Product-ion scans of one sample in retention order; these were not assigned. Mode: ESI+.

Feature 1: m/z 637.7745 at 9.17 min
89.066 370
115.080 344
117.097 999
133.091 588
157.126 270
175.137 584
233.180 286
363.202 281
389.253 507
447.295 603
505.337 751
563.375 422
621.419 393
634.753 650
635.088 362
635.416 737
635.661 475
635.913 441

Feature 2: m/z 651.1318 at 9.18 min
115.081 208
117.096 688
133.090 352
175.137 460
233.179 233
331.212 201
349.185 256
389.253 575
418.256 234
447.291 784
505.332 593
563.375 489
581.354 241
621.415 310
639.393 283
648.756 899
649.091 958
649.427 999

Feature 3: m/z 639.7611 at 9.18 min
89.065 35
99.085 29
117.096 97
133.091 51
175.137 66
177.116 31
233.179 36
313.202 34
389.255 80
433.278 33
447.295 78
505.338 72
512.332 33
563.377 57
621.423 47
637.429 43
637.684 32
639.761 999

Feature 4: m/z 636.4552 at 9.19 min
89.066 351
115.081 343
117.097 999
133.090 435
175.138 817
177.118 363
233.178 350
305.161 342
389.253 735
447.294 766
454.285 333
505.336 800
563.378 553
595.369 374
621.418 489
634.086 576
634.415 641
634.754 790

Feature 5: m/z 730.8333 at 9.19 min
87.050 403
89.065 293
99.087 453
115.081 317
117.096 859
133.090 614
157.129 361
175.138 749
177.116 281
233.178 369
419.261 225
593.388 243
709.469 217
727.143 685
727.474 999
727.812 494
728.496 565
729.003 365

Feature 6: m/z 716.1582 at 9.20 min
87.050 384
89.065 474
99.086 411
115.081 389
117.096 999
133.091 686
144.081 263
157.126 338
175.138 896
177.117 576
447.289 267
535.346 295
593.390 279
711.452 261
712.462 349
712.806 530
713.136 750
713.472 496

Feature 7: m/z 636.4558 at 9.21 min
99.087 275
117.096 933
133.089 337
175.138 625
233.179 339
313.203 297
389.252 786
421.242 317
425.266 301
447.295 902
505.336 820
537.323 285
563.378 688
595.371 324
621.421 467
634.087 737
634.416 999
634.751 691

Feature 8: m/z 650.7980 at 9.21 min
117.097 359
175.138 219
233.178 158
349.189 149
389.252 264
407.227 136
447.290 349
476.299 128
505.335 344
523.313 129
563.375 275
621.416 230
624.749 131
625.089 225
639.392 147
648.702 156
648.759 999
649.093 882

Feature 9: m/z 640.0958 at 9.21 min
117.096 141
133.092 60
157.108 56
175.138 127
305.157 54
313.203 79
363.201 64
389.254 177
396.244 54
425.261 61
447.294 188
454.286 72
483.306 85
505.338 150
563.377 141
595.369 70
621.418 89
640.095 999

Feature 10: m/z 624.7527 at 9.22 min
89.066 42
117.097 87
133.092 54
157.126 42
175.138 81
313.202 46
389.254 95
432.272 55
447.296 120
461.293 47
490.313 46
505.334 84
551.345 54
563.380 81
609.388 57
621.420 78
622.031 53
624.752 999

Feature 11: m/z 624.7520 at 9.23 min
117.096 94
133.092 61
175.138 76
313.203 45
319.176 41
377.217 49
389.254 104
435.259 45
447.295 138
461.295 43
493.298 43
505.338 111
551.339 50
563.377 93
609.384 52
621.421 64
622.027 48
624.750 999

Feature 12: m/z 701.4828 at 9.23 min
87.050 203
99.086 267
115.081 205
117.096 633
133.091 359
157.128 270
175.137 522
177.117 195
233.179 211
349.189 175
447.290 210
563.373 203
651.432 208
698.130 223
698.455 999
698.797 245
698.954 519
699.459 405

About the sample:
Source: Mus musculus
Instrument: impact
This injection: infection phase: post; material: feces; method: LC-MS C18 positive ESI, maXis Impact; extract: 50% methanol; treatment: Trypanosoma cruzi infection (CL+Luc); latitude and longitude as deposited: 32.84 N, 117.26 W; time: day 28 post-infection; health: Chagas disease (infected)
